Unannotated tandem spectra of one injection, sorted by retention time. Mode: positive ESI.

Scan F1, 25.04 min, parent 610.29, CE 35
m/z (Th)	intensity
397.24	999
448.22	938
398.29	267
449.24	226
577.36	213
195.13	138
368.24	120
436.28	108
365.39	100
236.30	90
578.30	68
592.37	55
366.38	55
593.42	45
174.19	39
591.44	35
399.38	33
437.30	32
450.30	31

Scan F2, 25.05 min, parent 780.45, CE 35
m/z (Th)	intensity
763.46	999
762.50	894
580.42	549
764.48	521
744.44	249
745.59	228
472.41	227
761.68	215
471.27	190
709.60	159
581.42	151
760.71	148
691.34	136
734.54	125
654.49	120
765.47	119
454.24	109
746.52	102
582.51	90
469.44	77
563.40	76
673.57	73
470.27	69
562.35	68
752.58	64
453.04	63
747.66	58
735.61	58
693.46	51
727.64	51
512.53	50
536.56	47
564.52	46
455.21	45
692.47	44
487.46	44

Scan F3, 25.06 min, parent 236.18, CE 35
m/z (Th)	intensity
86.12	999
87.15	49

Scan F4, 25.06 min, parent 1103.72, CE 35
m/z (Th)	intensity
665.35	999
666.35	405
1043.49	306
1083.68	256
647.36	254
892.46	166
1084.75	156
485.38	134
1044.56	130
486.34	121
607.34	118
667.45	96
648.46	81
893.36	80
834.45	66
1085.73	64
339.27	63
859.53	54
1045.56	53
632.37	53
745.31	47
487.37	40
875.60	37
835.37	37
649.43	34
874.53	33
598.51	31

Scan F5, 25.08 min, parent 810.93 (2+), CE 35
m/z (Th)	intensity
736.42	999
680.16	969
737.13	915
1164.58	297
666.14	266
681.08	223
787.98	209
1165.55	182
723.15	175
1065.54	150
722.46	145
1221.64	129
788.67	122
738.01	111
1222.60	90
727.72	84
1066.58	83
794.04	70
667.00	69
793.43	65
994.47	65
1166.59	58
792.79	57
308.36	55
728.55	53
555.29	46
1223.58	41
538.39	38
995.52	34
456.36	32

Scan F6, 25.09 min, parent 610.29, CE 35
m/z (Th)	intensity
448.31	999
397.31	905
449.31	252
398.35	236
577.31	223
195.18	128
436.28	122
365.29	120
368.14	88
236.17	82
578.37	68
396.35	56
366.32	46
450.38	45
395.29	43
592.39	35

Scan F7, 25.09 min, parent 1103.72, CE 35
m/z (Th)	intensity
665.31	999
666.29	395
1043.56	358
1083.66	232
647.40	212
1044.47	185
485.46	139
1084.59	139
486.34	118
667.31	105
892.45	104
648.30	84
1045.43	82
632.20	66
504.24	63
607.27	63
339.24	58
893.51	56
487.36	54
1085.64	52
833.47	50
891.56	49
834.33	41
608.31	40
859.51	36
536.28	36
391.35	35
746.64	34

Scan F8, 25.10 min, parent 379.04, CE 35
m/z (Th)	intensity
310.00	999
311.98	288
311.02	104

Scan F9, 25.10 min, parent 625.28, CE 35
m/z (Th)	intensity
607.32	999
413.22	480
608.41	410
395.26	252
593.35	151
414.28	143
381.13	98
396.38	76
609.28	47
448.37	45
411.37	44
379.37	42
195.03	40
450.46	33

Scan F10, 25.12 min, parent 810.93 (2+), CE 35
m/z (Th)	intensity
736.62	999
679.85	431
680.55	325
737.54	205
1164.54	203
788.15	153
722.68	119
1165.53	117
665.85	114
1065.55	112
666.61	99
793.65	67
727.94	66
1221.55	66
1222.56	59
681.45	58
1066.58	50
1166.58	45
723.46	45
792.80	37
308.24	34
994.38	31

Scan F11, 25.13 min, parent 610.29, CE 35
m/z (Th)	intensity
397.32	999
448.29	993
577.36	274
449.26	268
398.35	245
195.11	174
368.27	135
365.26	134
436.31	124
396.62	100
578.37	79
236.26	71
366.30	62
592.42	56
437.33	54
174.14	45
450.34	45
395.28	43
591.28	37
399.37	34
404.19	31

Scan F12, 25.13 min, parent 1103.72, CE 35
m/z (Th)	intensity
665.41	999
666.42	392
1043.44	341
647.42	217
1083.55	197
1044.51	177
1084.71	168
892.34	144
667.50	124
485.41	123
486.31	114
1045.50	80
893.44	78
648.39	74
504.27	67
607.44	67
608.45	59
536.39	53
834.30	51
339.21	51
988.52	50
632.27	50
633.38	43
1085.78	43
745.58	42
746.27	42
391.25	39
487.37	32

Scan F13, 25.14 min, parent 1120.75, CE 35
m/z (Th)	intensity
1102.58	999
666.36	463
665.50	449
1044.09	387
1101.64	337
1084.30	289
1044.70	266
892.51	200
893.36	167
1084.95	124
909.83	124
1100.81	113
667.55	83
648.50	77
1021.23	76
1040.64	62
647.55	61
1011.93	60
694.35	55
1073.78	55
973.81	53
1048.05	53
1103.57	50
876.43	49
954.13	49
1085.86	49
631.87	47
503.59	41
874.66	41
664.19	35
1004.47	34
607.65	32
1042.87	31
486.09	31
598.51	30

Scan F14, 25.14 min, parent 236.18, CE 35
m/z (Th)	intensity
86.06	999
87.16	61

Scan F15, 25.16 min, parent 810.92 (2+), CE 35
m/z (Th)	intensity
736.67	999
680.13	562
737.58	190
1164.59	188
788.09	160
722.65	143
665.83	108
680.93	100
1165.59	97
666.59	92
793.68	79
1221.60	72
1065.62	64
1222.69	59
792.82	50
1066.52	50
789.11	44
727.71	44
1166.56	41
723.60	38
994.50	34
681.58	31
995.59	30

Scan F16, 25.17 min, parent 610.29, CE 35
m/z (Th)	intensity
448.29	999
397.30	953
398.31	269
449.30	246
577.40	237
195.09	178
436.21	157
365.24	130
368.29	106
236.20	93
396.60	82
578.36	79
591.38	54
366.29	53
592.33	38
437.37	35

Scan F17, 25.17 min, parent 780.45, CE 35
m/z (Th)	intensity
763.51	999
762.54	971
580.35	658
764.59	497
581.41	329
745.61	247
734.47	228
471.44	210
744.49	186
691.44	154
761.66	150
746.57	149
562.42	131
735.54	117
752.64	102
563.53	100
765.57	87
709.54	79
472.43	79
727.49	78
760.37	70
470.29	68
673.62	62
512.50	58
692.36	47
564.50	46
710.62	46
454.53	42
582.45	42
545.49	40
469.21	40
726.47	37
716.64	36
717.56	35
736.65	32
494.39	32

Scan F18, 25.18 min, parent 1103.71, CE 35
m/z (Th)	intensity
665.35	999
1043.44	358
666.43	287
1083.71	252
647.45	245
1044.47	222
485.29	179
1084.71	167
892.42	135
648.52	115
486.27	105
667.49	80
632.38	80
1045.53	76
874.82	71
339.30	70
608.43	69
834.35	65
607.30	65
504.34	53
536.30	50
893.40	49
988.52	47
859.41	46
891.43	44
745.41	40
835.39	37
487.40	35
391.31	33
1085.81	31
598.39	31

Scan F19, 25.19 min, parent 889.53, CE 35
m/z (Th)	intensity
399.40	999
743.03	847
381.32	690
597.18	603
780.20	548
417.30	540
562.91	409
798.63	407
873.09	374
573.01	370
527.41	354
802.52	330
579.77	320
817.36	320
651.91	320
545.28	279
725.17	263
871.27	247
807.81	242
635.21	230
791.72	219
707.15	215
806.62	210
869.32	198
800.49	174
382.06	168
363.05	164
759.36	158
661.32	150
349.44	131
825.52	130
563.79	129
613.62	125
805.61	123
515.63	113
400.21	103

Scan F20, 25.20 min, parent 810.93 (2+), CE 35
m/z (Th)	intensity
736.48	999
737.09	711
679.83	551
680.45	423
666.17	289
1164.62	283
788.16	231
681.08	186
1165.65	175
722.46	174
1065.51	134
1221.62	123
723.13	119
1066.58	86
793.45	85
1222.72	79
994.54	79
727.66	79
737.90	75
1166.57	66
794.18	56
667.05	54
789.20	53
308.27	42
995.47	38
456.30	35
421.22	31

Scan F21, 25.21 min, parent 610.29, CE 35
m/z (Th)	intensity
448.32	999
397.36	967
398.39	246
577.37	240
449.26	200
195.15	191
365.24	144
436.22	131
368.24	119
396.49	84
578.42	81
236.25	63
592.47	60
366.32	46
399.44	43
450.34	42
174.27	33
437.32	32
591.75	31
224.27	30
395.43	30

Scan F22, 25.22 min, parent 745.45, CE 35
m/z (Th)	intensity
451.12	999
433.19	578
415.45	539
594.60	455
613.07	327
577.29	240
595.24	225
726.69	221
397.28	191
273.32	174
658.41	156
606.15	150
591.17	128
647.24	111
653.56	109
727.74	99
683.74	98
728.94	89
674.82	80
414.81	76
583.08	75
496.48	72
698.90	68
590.01	63
387.50	61
497.56	61
694.39	61
576.67	58
337.33	51
629.44	49
355.30	49
291.15	45
287.34	44
369.35	40
285.40	39
609.34	36

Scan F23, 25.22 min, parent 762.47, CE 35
m/z (Th)	intensity
451.11	999
613.26	472
433.18	471
612.60	401
726.81	304
595.02	263
415.38	263
582.77	171
745.61	159
533.84	154
744.63	147
576.88	110
746.41	95
691.40	67
291.29	66
534.48	62
273.14	59
593.80	54
664.77	49
565.24	43
530.74	43
616.34	41
546.58	41
439.42	40
397.51	38
703.40	37
583.49	37
736.46	34
636.44	33
289.44	33
341.11	33
564.37	32

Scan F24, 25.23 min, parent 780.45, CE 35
m/z (Th)	intensity
762.51	999
763.48	894
764.53	565
580.41	490
472.39	311
471.34	222
745.65	197
581.55	184
761.57	168
760.52	165
734.67	160
744.51	153
454.39	136
530.47	97
709.49	96
746.66	94
562.46	84
752.64	84
563.33	77
690.56	66
719.46	65
469.15	63
473.25	59
710.75	59
512.47	58
726.75	57
691.42	57
692.39	52
470.34	51
736.74	50
765.27	50
355.55	47
455.53	44
735.69	42
671.96	42
654.40	41

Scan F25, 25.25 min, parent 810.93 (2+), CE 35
m/z (Th)	intensity
736.39	999
680.04	974
737.16	965
666.20	339
1164.56	322
722.56	317
681.08	275
788.21	273
1165.61	173
1065.55	160
793.13	128
1221.56	125
727.66	110
1066.53	90
723.44	80
994.48	76
1166.61	76
794.19	68
667.20	67
308.29	67
1222.55	66
995.51	50
670.97	43
1223.67	40
714.39	36
728.58	36
738.46	35
439.27	34

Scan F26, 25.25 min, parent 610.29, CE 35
m/z (Th)	intensity
448.28	999
397.24	997
398.31	255
577.32	237
449.30	208
195.17	141
365.29	127
436.29	115
578.33	107
368.15	91
236.20	87
366.35	43
437.31	35
174.33	35
593.48	34
592.30	34
591.27	32
450.33	31
399.35	31

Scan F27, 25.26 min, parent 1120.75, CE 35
m/z (Th)	intensity
1102.52	999
665.44	513
666.50	494
1044.51	425
892.85	274
1084.63	268
1101.39	184
893.55	175
1001.23	86
667.49	82
1043.75	79
1039.90	77
1088.33	69
648.52	62
505.52	51
536.52	50
860.51	50
1045.56	42
810.53	41
439.15	34
1060.24	32
608.56	31

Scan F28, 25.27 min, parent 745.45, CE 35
m/z (Th)	intensity
694.06	999
433.35	825
451.12	817
415.45	560
735.66	497
694.85	487
582.79	438
656.66	356
612.79	322
379.53	291
273.17	286
629.15	203
585.41	202
726.48	200
594.97	195
607.56	166
692.08	165
710.64	144
422.33	140
577.28	136
675.13	136
473.13	131
727.43	131
291.07	129
286.98	117
355.51	116
285.36	108
376.01	103
684.44	97
587.18	95
222.40	92
437.32	89
608.54	81
609.46	77
714.10	73
460.74	68

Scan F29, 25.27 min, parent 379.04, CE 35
m/z (Th)	intensity
309.99	999
311.98	286
311.00	146

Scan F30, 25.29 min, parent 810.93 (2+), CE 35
m/z (Th)	intensity
736.37	999
680.12	962
737.09	927
666.13	340
1164.62	324
722.71	240
681.02	219
788.61	197
1165.58	185
787.90	155
1065.55	153
793.89	141
1221.60	136
1222.69	104
738.02	99
994.62	87
1066.62	72
793.07	71
728.29	70
1166.55	57
679.49	56
308.22	50
667.05	49
1223.65	39
723.62	38
727.44	38
439.28	35
671.38	33
538.40	33
456.29	32
713.68	31

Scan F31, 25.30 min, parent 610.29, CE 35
m/z (Th)	intensity
397.25	999
448.25	969
398.29	239
449.27	222
577.38	210
195.03	159
365.28	133
368.20	107
436.23	107
236.10	86
578.39	69
366.34	55
592.35	39
437.24	37
224.28	31
434.23	30
399.38	30

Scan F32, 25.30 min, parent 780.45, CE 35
m/z (Th)	intensity
762.61	999
580.47	813
763.53	790
764.52	496
472.32	410
761.93	339
471.36	275
734.49	201
581.55	175
563.53	172
744.42	170
745.44	158
746.63	129
735.54	100
691.74	96
692.40	92
470.53	91
760.48	81
562.49	78
512.60	70
582.51	69
709.61	67
765.56	65
752.60	65
693.40	63
710.64	62
454.39	58
222.30	56
530.48	52
654.40	50
510.46	48
727.00	46
707.59	45
455.41	43
492.33	42
443.42	40

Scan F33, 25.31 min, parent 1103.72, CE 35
m/z (Th)	intensity
665.33	999
666.39	434
1043.47	432
1083.57	266
647.36	223
1044.41	209
892.59	195
648.44	144
607.34	130
1084.64	119
667.33	105
485.35	100
893.56	99
486.31	96
1085.76	70
504.19	67
834.51	65
1045.49	63
608.48	50
859.40	49
860.61	49
339.27	48
632.41	42
487.34	39
536.42	39
745.55	38
891.68	34
514.46	32
633.36	32

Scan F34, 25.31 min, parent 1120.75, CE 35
m/z (Th)	intensity
1102.40	999
1044.39	463
666.40	399
1084.67	383
665.30	346
893.31	110
1103.44	67
1085.66	65
867.45	52
570.81	52
780.66	41
873.20	37
860.15	37
491.36	36
639.96	36
805.50	30

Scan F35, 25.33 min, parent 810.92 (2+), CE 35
m/z (Th)	intensity
736.67	999
680.10	513
788.13	172
666.10	158
722.71	136
1164.60	132
737.62	104
1165.61	97
1221.66	92
681.06	90
1065.49	74
793.21	65
1222.70	63
727.71	57
994.58	48
1066.52	48
788.97	41
1166.72	39
793.96	39
667.21	34

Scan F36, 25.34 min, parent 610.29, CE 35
m/z (Th)	intensity
448.25	999
397.28	996
398.27	260
449.27	254
577.34	233
195.20	157
365.22	147
436.36	141
578.36	112
368.24	100
236.30	86
396.43	65
592.42	59
450.28	47
366.23	44
591.56	40
395.33	39
399.37	35
437.37	32
369.29	30

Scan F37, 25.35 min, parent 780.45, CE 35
m/z (Th)	intensity
762.53	999
472.47	743
763.47	652
764.48	631
580.43	626
471.37	424
581.44	208
473.44	206
470.53	166
454.37	165
745.39	150
744.54	146
734.53	137
455.45	132
563.49	116
760.42	111
562.49	99
752.58	91
453.32	83
761.65	75
691.45	71
735.48	67
765.46	65
746.52	56
742.99	55
736.60	54
753.71	53
675.74	52
726.51	51
733.85	49
710.08	45
673.51	44
582.50	43
690.43	43
692.40	38
469.25	35

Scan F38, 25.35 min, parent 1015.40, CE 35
m/z (Th)	intensity
787.19	999
805.17	238
613.29	83
979.23	77
585.26	68
759.43	57
997.31	51
769.00	43
549.38	38
595.24	37
823.18	34
577.49	32
821.76	32

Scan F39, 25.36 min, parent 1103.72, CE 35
m/z (Th)	intensity
665.32	999
666.36	400
1043.46	398
1083.61	253
647.31	230
1044.54	180
1084.70	147
486.44	135
485.32	124
892.45	114
891.57	94
339.21	87
607.45	82
1045.65	71
648.40	69
667.42	60
504.23	57
632.47	55
893.46	53
598.48	51
859.49	48
834.58	46
536.29	44
649.44	44
633.53	41
608.48	39
745.53	34
391.32	32
1085.77	32

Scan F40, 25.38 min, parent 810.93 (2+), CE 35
m/z (Th)	intensity
736.39	999
737.11	905
680.57	575
679.90	530
788.17	331
1164.57	306
722.64	289
1165.62	192
666.62	182
1221.69	162
665.85	157
793.22	128
1065.46	122
1222.68	118
994.53	85
1166.59	80
723.67	77
681.47	67
789.11	62
1066.51	62
737.94	54
794.17	53
727.38	47
728.12	44
308.23	42
728.84	38
456.15	37
439.34	32
995.60	32
538.37	31
792.45	30
1223.74	30

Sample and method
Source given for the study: Solanum melongena
Mass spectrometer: LTQ-FT (Thermo Fisher Scientific)
Sample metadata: organism: Solanum melongena; cultivar: Senryounigou; tissue: peel of fruit
Title: Comparison of metabolites among eggplant fruit tissues
